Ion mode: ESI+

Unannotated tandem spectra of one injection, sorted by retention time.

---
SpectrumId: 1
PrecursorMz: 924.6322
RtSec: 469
m_z: [841.0522,920.6114,920.6830,921.6135,921.6332,922.0198,922.6379,922.6708,923.0298,924.6331]
h: [2.53,1.93,1.69,3.97,4.09,4.05,1.61,1.69,1.69,100.00]

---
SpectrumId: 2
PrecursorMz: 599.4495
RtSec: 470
m_z: [87.0425,89.0578,96.0891,105.0711,123.0813,133.0877,151.0730,163.1231,184.0737,209.0100,217.1089,243.1219,244.9219,277.2119,282.0708,283.1571,286.2013,390.3248,397.2781,460.3298,471.3304,546.3384,553.3697,556.4112,565.3388,579.4677,583.5008,590.3891,596.3820,596.4277,596.7029,597.3845,597.4323,597.7060,597.9020,599.4479]
h: [1.42,1.08,1.13,1.00,2.08,1.00,1.79,1.33,1.04,1.13,1.17,1.58,1.08,1.50,1.08,1.17,1.08,1.04,1.08,1.50,1.79,1.67,1.75,1.08,1.08,1.08,1.08,1.37,1.92,3.83,1.96,5.62,6.87,2.13,1.63,100.00]

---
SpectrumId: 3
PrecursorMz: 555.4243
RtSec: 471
m_z: [82.9450,89.0608,97.0657,102.0635,111.0861,131.0639,209.1518,210.1238,257.1442,283.2630,297.1809,317.3230,324.1765,347.2484,377.2042,397.2936,419.1251,454.2728,494.5676,519.3764,551.4641,552.4537,553.2653,553.3532,553.4174,553.6819,553.7430,553.7989,555.4225]
h: [1.10,1.72,0.89,0.96,1.48,0.96,1.17,1.13,1.13,1.10,1.20,0.96,0.89,0.93,1.65,1.00,0.93,0.96,1.03,1.00,1.37,1.86,1.03,18.02,4.13,15.33,1.37,1.37,100.00]

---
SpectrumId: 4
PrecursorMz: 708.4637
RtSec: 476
m_z: [115.0736,117.0894,133.0786,149.0953,166.0894,171.0967,175.1304,188.1031,199.1276,204.1479,233.1714,277.2186,361.2055,499.2832,523.4657,549.3130,549.4215,569.3206,673.4172,673.6552,697.4788,698.0032,700.8516,704.4980,705.3671,705.4581,705.5003,705.9808,706.4844,708.4623]
h: [1.45,4.64,1.77,1.49,1.65,1.30,4.17,3.93,1.53,2.55,1.42,1.45,1.26,1.53,1.38,2.36,1.73,1.30,2.44,1.26,1.89,1.45,2.08,22.75,1.30,9.87,23.90,11.71,17.88,100.00]

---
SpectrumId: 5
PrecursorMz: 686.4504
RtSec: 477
m_z: [89.0599,113.1306,117.0883,125.0902,133.0867,143.1050,177.1104,221.1379,229.1459,233.1580,241.1120,243.1481,312.3074,377.2152,413.2166,447.3835,468.3434,561.3354,647.4547,653.4410,670.7799,676.4474,683.3721,683.4512,683.4877,683.9731,684.1945,684.4641,684.5228,684.5637,686.4500]
h: [3.92,1.07,2.85,1.15,3.23,1.41,3.20,2.80,1.01,1.07,1.12,0.98,1.18,1.61,1.01,0.95,0.95,1.50,0.98,1.30,0.92,0.95,1.15,2.51,4.35,9.78,0.98,8.19,1.93,3.17,100.00]

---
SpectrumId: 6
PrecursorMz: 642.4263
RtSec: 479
m_z: [89.0612,90.0622,133.0806,163.1137,166.0872,177.1114,187.1049,209.1126,221.1378,222.1911,232.1305,254.1456,265.1612,298.1564,313.2989,341.2625,341.3156,342.2022,358.7763,377.2303,378.2249,421.2473,470.3398,524.5025,528.2966,609.4216,624.4994,631.4270,631.9574,632.9343,639.4480,639.9424,640.4450,642.4263]
h: [2.48,0.80,1.63,1.08,1.26,2.25,0.77,0.64,1.39,0.66,0.79,1.41,1.81,0.68,0.95,0.66,0.64,0.66,0.82,0.73,0.64,0.86,0.68,0.66,0.64,0.71,0.80,0.97,1.08,0.95,2.96,4.66,4.73,100.00]

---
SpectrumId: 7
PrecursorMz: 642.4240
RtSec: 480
m_z: [89.0576,111.1179,133.0910,144.0791,151.1065,166.0916,193.0808,199.1266,254.1344,281.2128,336.2593,367.2444,377.2147,380.7892,385.3727,439.2459,453.3566,505.2906,505.7823,631.4302,631.4762,631.9363,632.4376,639.4351,639.4764,639.9509,640.4417,640.5238,642.4234]
h: [1.87,0.69,1.50,1.67,0.69,0.65,0.73,0.65,0.85,0.65,0.65,1.16,0.91,0.89,0.69,0.77,0.91,1.34,0.67,1.46,1.40,1.61,1.61,1.38,0.96,9.66,6.46,1.08,100.00]

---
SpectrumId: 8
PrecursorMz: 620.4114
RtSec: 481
m_z: [212.9170,227.9237,228.9102,229.9207,243.9411,245.9363,246.9200,247.9300,248.9154,267.9389,269.9363,274.9294,287.9461,289.9420,290.9253,309.9485,311.9475,329.9582,331.9518,333.9466,351.9619,373.9650,391.9743,393.9692,413.9772,415.9713,455.9861,475.9930,477.9868,540.0070,558.0165,609.4222,617.4481,617.9338,618.4343,620.4105]
h: [3.52,4.30,4.15,2.98,4.10,4.64,4.29,3.97,2.67,3.52,6.56,3.71,4.20,5.74,4.79,4.25,3.19,2.70,7.60,2.54,3.58,2.55,3.68,11.08,6.82,4.53,8.36,9.97,9.17,25.54,9.37,2.42,3.47,3.44,4.79,100.00]

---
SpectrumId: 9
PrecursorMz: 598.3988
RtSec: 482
m_z: [85.0996,89.0595,90.0641,97.0964,133.0843,134.0937,144.0766,177.1130,221.1377,230.1433,232.1266,243.1484,254.1412,276.1544,298.1676,314.2508,336.7582,341.3358,342.1999,372.2493,461.7639,525.2946,587.3987,587.9033,595.4150,595.9166,596.4237,596.7031,598.3969]
h: [0.86,2.85,0.64,0.57,2.38,0.53,0.67,1.98,1.06,0.60,1.60,0.54,0.74,0.67,1.20,0.59,0.57,0.71,0.64,0.58,0.69,0.53,1.92,1.57,0.75,3.71,3.74,0.57,100.00]

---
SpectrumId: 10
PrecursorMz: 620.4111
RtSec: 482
m_z: [212.9154,227.9252,228.9077,229.9207,243.9403,245.9354,246.9189,247.9314,267.9409,269.9356,274.9328,287.9485,288.9352,289.9427,290.9251,291.9382,309.9507,311.9443,329.9565,331.9533,349.9634,351.9578,353.9526,393.9700,413.9751,415.9720,455.9875,475.9937,477.9909,540.0059,541.0066,558.0162,617.4420,617.9341,618.4285,620.4102]
h: [5.78,7.67,5.03,7.10,6.89,12.51,6.76,8.34,6.99,11.51,8.26,9.38,4.95,8.86,9.53,5.52,5.44,6.66,8.24,14.38,6.97,10.00,5.05,24.12,13.45,8.01,8.86,18.19,21.88,51.71,5.70,17.44,6.79,5.23,5.42,100.00]

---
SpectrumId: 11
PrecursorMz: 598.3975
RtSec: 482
m_z: [89.0627,133.0862,144.0735,177.1111,210.1161,217.1461,254.1373,276.1600,298.1669,334.1911,358.2639,380.2939,410.3759,439.2552,461.2693,461.7518,461.7729,587.4031,587.9101,588.3954,595.4174,595.9161,596.4208,596.4906,598.3974]
h: [1.33,1.97,0.90,0.65,0.98,0.60,1.13,0.83,0.69,0.53,0.65,0.83,0.51,0.91,1.61,0.68,0.69,2.60,1.38,0.86,0.69,4.54,2.68,0.82,100.00]

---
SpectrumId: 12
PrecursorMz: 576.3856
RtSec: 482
m_z: [85.1000,89.0597,133.0836,134.0898,155.0977,166.0913,177.1113,183.2123,199.1254,221.1332,232.1283,243.1501,250.1917,253.2953,265.1662,319.1830,341.3342,377.2181,385.3661,439.2567,450.7732,565.3906,565.8979,566.8924,569.3235,573.4249,573.9079,574.4113,574.8817,576.3848]
h: [0.58,3.06,3.42,0.53,0.69,0.59,3.12,0.56,1.63,0.78,0.75,0.58,0.56,0.88,0.51,0.52,0.91,0.53,0.73,1.82,0.59,1.51,1.36,0.51,0.52,2.57,2.33,2.23,1.11,100.00]

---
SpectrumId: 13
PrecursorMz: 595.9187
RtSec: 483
m_z: [85.0981,89.0582,103.0588,113.1348,133.0858,155.1809,161.0662,165.1307,166.0947,177.1134,199.0915,228.2058,236.1346,263.1879,311.2932,335.1738,336.2583,380.2875,402.3038,451.3369,543.3648,551.0135,554.3699,578.5265,587.4011,587.9092,592.4260,593.4034,593.4560,594.3961,595.9257]
h: [33.18,23.77,17.49,19.73,78.91,15.25,14.79,14.79,21.52,54.69,14.36,19.73,21.97,14.36,56.05,29.59,19.29,18.84,18.84,21.97,20.63,17.04,16.59,20.18,68.16,47.53,21.08,44.85,23.32,19.29,100.00]

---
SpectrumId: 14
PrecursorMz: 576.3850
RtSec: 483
m_z: [89.0583,117.0903,133.0858,166.0882,177.1135,188.1036,210.1154,336.2455,358.2664,371.2371,377.2182,395.2205,421.2415,439.2539,439.7490,565.3876,565.8942,566.3917,573.4255,573.9074,574.4070,574.8784,576.3846]
h: [2.33,0.85,0.96,0.64,0.70,1.22,1.27,0.68,1.08,0.50,0.66,0.57,0.62,1.51,0.65,0.81,2.42,0.68,2.08,2.84,2.82,0.52,100.00]

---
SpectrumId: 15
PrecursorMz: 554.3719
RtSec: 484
m_z: [89.0599,133.0833,155.1003,166.0926,177.1093,188.1005,221.1400,314.2348,543.3807,543.8745,544.3809,551.3934,551.6335,551.8914,552.3986,554.3707]
h: [1.71,1.34,0.74,0.70,1.14,0.80,1.12,0.60,1.87,1.76,0.73,3.87,0.52,1.31,3.28,100.00]

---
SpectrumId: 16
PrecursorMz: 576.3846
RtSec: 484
m_z: [85.1026,89.0607,95.0830,133.0878,166.0917,188.1066,210.1153,221.1391,243.1454,276.1555,291.1096,298.1928,309.1629,314.2390,315.1990,317.1747,325.2744,331.1718,341.1992,380.7798,395.1959,439.7580,455.3466,519.3307,546.5043,547.8845,565.3959,565.8934,573.3761,573.4149,573.9171,574.4133,576.3864]
h: [2.26,4.10,2.07,1.90,1.02,1.33,2.77,0.91,1.87,0.93,0.99,0.99,0.99,1.10,0.91,1.98,0.91,1.02,1.08,1.19,0.99,1.13,1.02,0.99,0.96,0.99,3.54,3.11,2.72,9.48,1.25,5.89,100.00]

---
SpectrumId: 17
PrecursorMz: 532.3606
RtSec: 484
m_z: [85.1028,86.1018,87.0445,89.0603,102.0677,133.0870,155.1008,177.1096,199.1182,210.1151,221.1411,227.1270,232.1312,245.1472,246.1444,253.2865,336.7672,346.8000,380.2766,395.2247,395.7293,441.2615,469.3615,496.7045,512.4056,521.3622,521.8822,522.3702,523.3770,525.2917,529.4019,530.3744,530.4237,530.6451,532.3583]
h: [4.70,1.21,1.91,6.04,1.87,8.01,2.29,5.18,1.05,1.14,1.49,1.49,1.91,1.46,1.08,1.46,1.14,1.62,1.18,1.40,1.43,1.02,1.30,1.53,1.11,3.43,1.49,1.24,1.08,1.27,2.41,1.49,1.49,1.24,100.00]

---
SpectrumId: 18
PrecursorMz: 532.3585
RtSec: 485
m_z: [83.0868,85.1030,89.0589,133.0866,144.0739,166.0867,175.0938,177.1117,188.1052,210.1176,221.1361,227.1266,232.1278,254.1502,276.1527,395.2254,395.7276,521.3644,521.8671,525.2819,529.8859,530.3764,532.3581]
h: [0.91,0.54,2.35,3.02,0.69,0.69,0.61,2.26,0.88,0.72,1.24,0.56,0.62,0.93,0.74,1.52,0.94,1.68,1.15,0.53,1.17,2.14,100.00]

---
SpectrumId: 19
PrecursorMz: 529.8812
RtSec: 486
m_z: [80.0527,89.0590,117.0882,133.0836,166.0913,201.1572,210.1163,217.1401,221.1210,231.1960,232.1358,244.1250,254.1441,263.0885,339.2916,341.3542,358.2652,369.9616,373.2378,395.2262,499.3542,502.0615,509.3874,521.3651,521.8737,522.3627,525.2827,527.3954,527.4677,528.3478,529.8798]
h: [3.47,3.85,9.80,8.94,6.08,3.60,6.33,3.60,3.72,3.47,4.22,5.33,5.83,3.72,3.47,3.85,3.85,3.85,6.57,12.16,5.21,3.72,3.47,4.59,8.06,4.34,3.47,100.00,3.72,4.47,7.20]

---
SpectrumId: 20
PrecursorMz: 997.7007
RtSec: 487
m_z: [89.0631,143.1044,227.1380,291.2249,304.8139,313.2809,315.1923,465.2949,469.3004,491.3783,533.3737,533.4019,549.4191,551.4033,552.3934,677.4761,776.4999,934.1052,937.6372,953.5635,977.6257,978.7124,984.6209,992.7280,993.6321,993.7562,994.6160,994.6488,994.7019,995.1884,995.5498,995.6981,997.6979]
h: [0.94,0.74,0.77,0.80,0.68,0.80,0.68,0.80,0.74,1.17,1.03,0.71,0.83,1.34,0.71,0.80,0.74,0.77,0.74,0.86,0.80,0.77,0.88,0.77,4.10,2.08,1.85,2.20,2.57,0.83,0.77,3.11,100.00]

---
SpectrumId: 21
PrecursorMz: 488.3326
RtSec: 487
m_z: [89.0613,91.0763,102.0699,124.0817,133.0863,146.0923,155.1011,166.0910,177.1125,188.0993,221.1350,222.1417,232.1269,233.1140,351.2021,351.7042,433.3085,477.3414,477.8422,478.3492,485.3623,486.3841,488.3317]
h: [2.80,0.57,0.91,0.81,2.10,0.55,0.55,1.08,1.75,0.62,2.06,0.54,0.68,0.55,1.12,1.23,0.52,1.30,0.64,0.77,1.08,0.54,100.00]

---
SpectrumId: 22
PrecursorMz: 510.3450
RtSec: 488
m_z: [83.0824,89.0546,97.1000,145.1009,159.1201,166.0607,166.0895,170.0743,177.1045,188.1113,190.1191,199.1210,210.1144,227.1864,235.1765,254.1409,263.1562,314.2459,331.1958,345.1423,356.2791,373.2092,422.4700,467.3465,468.3540,499.1381,499.3578,499.8676,500.3657,507.3926,508.3349,508.4447,510.3462]
h: [1.32,1.81,1.37,1.15,1.41,2.03,1.19,1.24,1.90,1.24,1.54,1.46,3.93,1.19,1.37,1.46,1.32,1.50,1.50,1.19,1.37,1.81,1.32,5.65,2.78,1.54,1.63,1.85,1.99,2.38,1.19,1.19,100.00]

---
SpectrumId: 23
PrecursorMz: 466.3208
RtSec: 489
m_z: [85.1018,89.0624,95.0876,105.0680,117.0915,139.0797,155.0999,157.1126,161.1322,167.1776,177.0836,177.1118,188.0997,207.2092,209.1179,213.1631,215.1496,229.0376,232.1282,255.2122,267.0811,308.2209,329.2450,331.1576,356.3384,379.2252,393.3561,405.3535,445.3217,445.3729,451.1646,463.4225,464.4599,466.3208]
h: [1.48,2.88,2.44,3.18,1.48,1.48,1.92,1.70,1.77,1.55,1.70,3.77,2.37,1.55,3.18,1.40,1.85,1.70,5.17,1.63,1.70,1.40,1.63,1.40,2.81,1.55,1.40,1.70,1.40,3.33,2.81,1.33,1.77,100.00]

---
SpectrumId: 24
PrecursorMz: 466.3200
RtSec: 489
m_z: [89.0586,103.0729,111.0790,118.0980,124.0789,132.0573,133.0864,135.1170,137.1301,163.0728,177.1086,179.1482,188.1118,203.1375,224.0586,255.2118,261.2505,274.1752,327.1135,427.1499,436.2503,437.2424,440.0982,445.3284,445.3700,463.3194,463.4254,464.3745,466.3188]
h: [5.34,2.18,2.07,3.49,2.73,1.85,5.23,4.36,3.16,2.18,3.16,3.05,4.03,2.51,2.07,2.40,2.51,2.84,1.96,2.51,2.73,2.29,1.85,2.73,3.71,1.74,2.07,3.92,100.00]

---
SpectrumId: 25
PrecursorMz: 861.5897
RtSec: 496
m_z: [87.0422,161.1271,165.1301,227.2005,239.0899,243.1235,255.2288,278.1907,301.2034,309.2759,315.1823,340.2946,343.2793,399.2202,415.3543,429.3723,463.2903,485.1866,646.3627,689.5297,689.8392,692.5281,739.5403,795.5916,828.5705,832.5184,844.5449,857.5612,857.6405,857.6937,858.4388,858.5367,858.6065,859.4903,859.5888,861.5891]
h: [1.82,2.01,1.63,1.75,2.38,1.57,5.33,2.19,1.82,2.01,2.19,1.63,1.75,1.75,3.13,2.57,1.82,1.75,1.75,2.26,2.01,1.75,1.63,2.19,1.63,1.69,1.63,4.70,5.89,2.57,1.75,2.63,4.32,1.63,13.90,100.00]

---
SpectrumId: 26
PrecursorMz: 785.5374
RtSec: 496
m_z: [101.0958,108.0841,117.0713,175.1348,193.0651,249.1893,259.1701,291.1901,311.2919,323.1479,325.2861,327.2217,331.2034,331.2295,339.2499,381.2328,423.3401,444.3394,448.3135,473.9977,474.3850,501.2718,542.4333,665.5076,770.0170,777.3842,781.5632,782.1816,782.4031,782.4604,782.5238,783.1323,783.3738,783.4832,783.5465,785.5417]
h: [2.03,1.95,2.18,3.27,2.57,2.49,2.34,2.88,3.04,2.42,2.03,2.65,2.49,2.26,2.96,3.74,2.10,2.03,2.34,3.27,2.18,2.49,2.10,2.18,2.42,2.49,7.40,2.03,2.96,2.73,3.51,2.57,2.88,3.82,8.50,100.00]

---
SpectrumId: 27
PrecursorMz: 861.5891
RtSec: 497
m_z: [85.0627,128.0607,167.0999,171.1387,182.0455,185.1300,195.1470,225.1150,256.2452,265.1881,305.1621,310.3166,319.2279,327.1263,421.3538,580.4090,637.4479,689.5221,690.5141,692.5052,717.4657,718.4866,757.4828,773.5531,812.4811,857.5752,857.6224,857.6562,858.0685,858.5788,858.6403,858.7358,859.1018,859.6091,859.9576,861.5902]
h: [1.66,1.86,1.72,3.17,2.35,2.96,1.86,1.79,1.93,2.41,2.48,1.86,1.72,2.48,2.35,1.79,1.93,2.76,1.86,2.00,2.41,2.35,2.21,2.35,2.21,2.35,6.07,5.31,1.93,4.14,6.00,2.00,2.41,8.34,2.21,100.00]

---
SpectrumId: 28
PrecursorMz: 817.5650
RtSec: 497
m_z: [117.0894,125.1010,139.0485,161.0601,183.1659,184.0705,195.2045,199.1660,227.2018,311.2829,324.2818,392.2009,395.2551,461.2604,469.3380,533.3465,597.3389,617.3890,619.4198,645.4119,645.4853,651.4245,682.5443,783.6068,813.5986,813.7333,814.4651,814.5737,814.6124,814.6995,814.8642,815.0436,815.3942,815.5310,815.5704,817.5650]
h: [0.90,0.74,0.68,0.68,0.68,2.10,0.77,0.70,1.06,0.70,0.72,0.68,0.68,0.81,0.88,0.83,0.68,0.77,0.97,1.08,0.81,0.68,0.70,0.79,4.06,0.88,0.90,2.03,1.99,0.79,0.72,1.02,1.47,1.83,2.64,100.00]

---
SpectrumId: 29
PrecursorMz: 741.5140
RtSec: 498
m_z: [107.0441,118.0928,121.0998,133.0868,135.0417,151.0767,163.1099,168.1180,175.1298,199.0993,207.0794,218.1204,223.1000,243.1245,272.1262,293.1301,296.1526,305.1386,342.2461,397.2079,415.2783,463.2662,483.3725,497.3816,510.3247,603.4109,627.3839,689.4800,709.4150,737.4623,737.5170,738.4719,738.5400,738.5908,739.5464,741.5125]
h: [2.57,4.15,2.37,2.76,2.76,3.16,2.67,2.27,2.27,3.65,3.16,3.06,2.47,3.45,2.67,2.47,2.96,2.27,2.37,2.47,3.26,2.37,6.22,2.67,2.47,2.37,2.76,3.06,2.47,3.26,3.56,6.81,3.65,5.33,11.85,100.00]

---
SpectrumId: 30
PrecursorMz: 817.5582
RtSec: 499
m_z: [83.0460,125.0941,162.1019,179.1321,184.0707,221.1200,227.0199,227.2028,238.1550,292.1640,311.2853,321.3542,331.1460,332.0786,337.2357,343.2651,359.9020,407.1280,410.3476,438.3286,522.3737,535.2691,566.7802,589.3884,590.3556,655.2311,673.4432,721.5555,780.4500,813.5650,814.5564,814.6852,815.5390,815.5856,815.6412,817.5647]
h: [1.56,1.29,1.72,1.35,3.98,1.78,1.83,2.21,1.61,1.40,1.67,1.35,1.56,1.88,1.67,1.40,1.40,1.35,1.51,1.51,1.56,1.40,1.72,1.56,1.40,1.56,1.72,1.72,1.51,7.43,4.36,1.67,4.57,8.50,2.64,100.00]

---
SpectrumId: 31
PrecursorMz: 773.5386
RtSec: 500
m_z: [117.0886,153.0574,157.1035,174.1176,175.1334,215.1430,227.2026,228.2057,233.1803,243.1552,244.1675,273.1894,302.7039,331.2337,447.3014,457.3471,458.8065,471.3213,505.3246,505.3599,563.3704,601.3849,603.3990,621.4205,689.9410,729.4352,758.2673,769.4905,769.5358,769.5932,770.5406,770.6111,771.5588,771.6295,771.9440,773.5388]
h: [2.31,0.85,1.86,0.94,1.39,1.12,1.21,1.19,1.48,0.74,1.17,2.22,1.14,0.92,0.74,1.03,1.01,0.94,0.81,0.72,0.90,1.19,0.76,0.97,0.81,0.74,0.90,1.37,2.29,1.17,1.57,1.26,3.19,0.94,0.81,100.00]

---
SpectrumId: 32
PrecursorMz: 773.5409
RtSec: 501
m_z: [100.0854,117.0903,137.0553,155.0816,159.1339,185.1142,186.1192,214.1382,215.1476,228.1380,244.1620,270.7094,302.2279,307.0342,319.1905,337.2316,343.1735,349.2090,388.1918,429.2822,447.3026,463.3281,555.8265,563.3616,601.3906,621.4286,657.4537,679.4648,719.5056,735.4935,748.5087,769.4955,769.5894,770.5824,771.5466,773.5390]
h: [0.87,4.57,0.93,0.90,0.85,1.88,3.78,1.27,1.14,0.98,1.14,0.79,0.90,0.77,1.56,1.00,0.79,0.93,0.85,1.03,1.14,1.03,0.85,0.90,1.06,0.82,1.59,1.11,1.82,0.90,1.06,1.22,4.34,1.51,3.92,100.00]

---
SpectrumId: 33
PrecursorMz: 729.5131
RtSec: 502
m_z: [101.0568,109.1004,127.1138,167.0842,175.1495,177.1604,189.1158,199.1711,217.1070,256.2686,275.1587,283.1911,317.1748,342.3302,418.2862,423.2098,467.3888,476.3140,487.3137,529.3428,530.3472,557.3927,565.2299,603.8629,673.5314,710.5154,725.4728,725.5038,725.5400,726.4106,726.4745,726.5430,726.5837,727.5001,727.8305,729.5121]
h: [1.52,0.57,0.75,0.55,1.07,0.67,0.57,0.55,0.73,0.55,0.55,0.55,0.55,0.67,0.55,0.55,0.69,0.67,0.71,2.12,0.75,1.25,0.63,0.65,0.61,0.69,0.61,1.21,0.77,0.57,0.77,0.97,1.27,2.04,0.71,100.00]

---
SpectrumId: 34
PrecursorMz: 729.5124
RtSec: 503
m_z: [101.0607,113.1254,115.0742,117.0878,171.1370,171.1568,181.0823,182.1845,197.1039,208.1201,228.2073,254.0243,256.2371,294.2152,384.3606,439.3647,475.2676,484.4054,500.3434,505.3780,529.3372,547.3553,553.4027,557.3686,577.4001,589.4204,613.4216,671.5345,681.5167,725.5276,726.4967,726.5401,727.3106,727.4913,727.9506,729.5120]
h: [4.40,0.72,0.94,0.62,0.99,0.87,0.77,0.94,0.84,0.60,0.87,0.67,0.70,0.62,0.70,0.92,0.87,0.65,0.62,0.72,0.67,0.82,0.67,1.86,0.75,0.72,0.92,0.62,0.87,0.79,0.82,1.27,0.79,4.45,0.92,100.00]

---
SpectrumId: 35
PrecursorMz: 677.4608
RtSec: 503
m_z: [84.0882,87.0389,109.0890,109.1026,125.0539,195.1514,199.1719,206.1163,211.0909,249.1504,261.1409,269.2229,299.0488,308.7323,387.2503,399.2310,412.2407,418.2299,421.2256,422.2312,458.3157,467.3702,478.3982,489.3552,505.3504,519.3604,609.4591,618.3594,659.4523,673.9755,674.4632,674.4993,674.5379,675.4243,675.4780,677.4609]
h: [4.95,3.00,4.69,4.69,3.00,4.82,3.38,3.00,3.78,3.78,4.82,3.65,4.56,3.91,3.12,4.30,5.21,5.21,7.03,5.34,4.04,3.52,3.38,3.38,3.78,3.65,3.12,3.12,3.91,4.04,6.25,7.29,8.72,3.12,7.42,100.00]

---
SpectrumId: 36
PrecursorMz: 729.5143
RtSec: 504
m_z: [89.0583,101.0583,110.0276,117.0909,121.1042,161.0860,176.1343,199.1193,217.1060,233.1688,255.2338,297.1343,309.2716,329.2451,359.2432,441.3047,529.3359,585.3945,585.4367,599.5370,635.3943,645.4626,685.4404,705.8951,707.0283,724.5009,726.0166,726.4753,726.5107,726.5779,726.9661,727.3348,727.4911,727.5253,727.5709,729.5121]
h: [1.30,4.65,0.86,0.90,0.96,0.90,0.93,1.06,1.56,1.26,1.83,0.96,0.86,1.06,0.86,0.93,1.16,1.53,1.03,1.06,0.86,0.86,1.03,1.10,1.20,0.96,1.13,0.96,2.93,2.46,1.16,1.00,4.72,3.69,2.66,100.00]

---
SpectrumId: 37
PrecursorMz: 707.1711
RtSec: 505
m_z: [125.0855,149.1034,209.0213,220.1423,224.0652,225.0615,226.0644,241.2001,255.2320,266.1210,266.9988,283.0459,285.0159,294.2133,299.0679,339.3233,349.1846,355.0639,357.0701,371.0938,373.0965,374.1026,375.0992,411.3213,422.2354,447.1183,451.3295,493.3935,528.3828,609.5362,686.7123,703.4777,704.4825,705.4303,705.4851,707.1713]
h: [4.72,5.51,4.72,5.98,8.03,7.24,6.62,5.36,15.75,5.20,5.20,4.57,6.14,4.72,6.62,16.38,5.20,8.50,8.50,5.98,12.13,7.40,6.46,4.72,6.30,6.46,4.88,5.51,4.72,4.72,5.04,52.73,33.86,12.92,35.11,100.00]

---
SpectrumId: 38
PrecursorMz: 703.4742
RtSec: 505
m_z: [149.0456,171.0993,177.1219,207.0301,223.0583,224.0598,225.0407,226.0353,227.1245,255.2209,267.2668,283.0300,285.0090,287.0048,292.1481,297.0846,299.0281,299.0603,300.0719,337.2322,342.0181,355.0695,356.0747,371.0992,372.0966,373.1026,421.2177,431.0885,445.1243,446.1226,447.1194,699.4948,700.5001,700.5398,701.5016,703.4771]
h: [12.54,9.69,10.54,10.83,24.22,9.69,25.63,10.25,9.69,15.10,11.40,19.95,16.53,11.11,11.40,10.54,10.83,43.02,9.69,13.39,15.10,43.58,22.22,100.00,28.78,14.25,12.25,9.97,33.06,22.51,10.25,17.66,13.96,12.54,66.65,98.00]

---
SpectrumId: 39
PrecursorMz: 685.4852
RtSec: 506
m_z: [117.0933,172.1429,186.1190,189.1137,207.0316,223.0680,225.0413,227.1272,249.0903,281.0536,285.0086,299.0637,341.0158,355.0690,356.0716,359.0223,371.0966,372.1037,372.1352,373.0983,377.3229,429.0833,430.0911,431.0784,431.2787,445.1214,446.1169,447.1158,617.0742,651.5037,681.4568,682.5342,683.3006,683.5012,683.9078,685.4847]
h: [1.24,0.87,0.83,0.96,0.85,2.11,2.77,1.35,0.78,0.80,1.81,2.50,1.21,3.55,0.92,1.03,6.12,1.17,0.78,2.06,0.83,2.43,1.99,0.83,1.05,4.45,2.70,2.20,0.83,0.80,1.33,1.72,0.94,4.03,0.96,100.00]

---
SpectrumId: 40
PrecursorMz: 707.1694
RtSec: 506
m_z: [168.0555,218.1440,223.0711,275.1960,281.0492,297.0803,299.0587,300.0674,313.2704,339.3271,355.0687,356.0678,359.0419,369.2306,371.1037,373.0997,377.3542,391.3253,422.3346,431.0889,435.2787,446.1127,448.1252,456.3666,459.4063,484.3749,515.3656,663.0250,703.4670,703.5213,704.4295,704.4841,704.5445,705.5035,705.5486,707.1683]
h: [4.81,3.88,4.81,3.88,10.96,7.49,4.81,3.74,3.61,7.89,6.55,4.01,5.35,4.28,4.01,4.28,5.48,4.01,3.74,5.08,3.61,5.35,4.54,4.01,3.88,4.28,4.54,3.74,20.19,7.35,4.01,18.05,9.63,19.52,5.88,100.00]
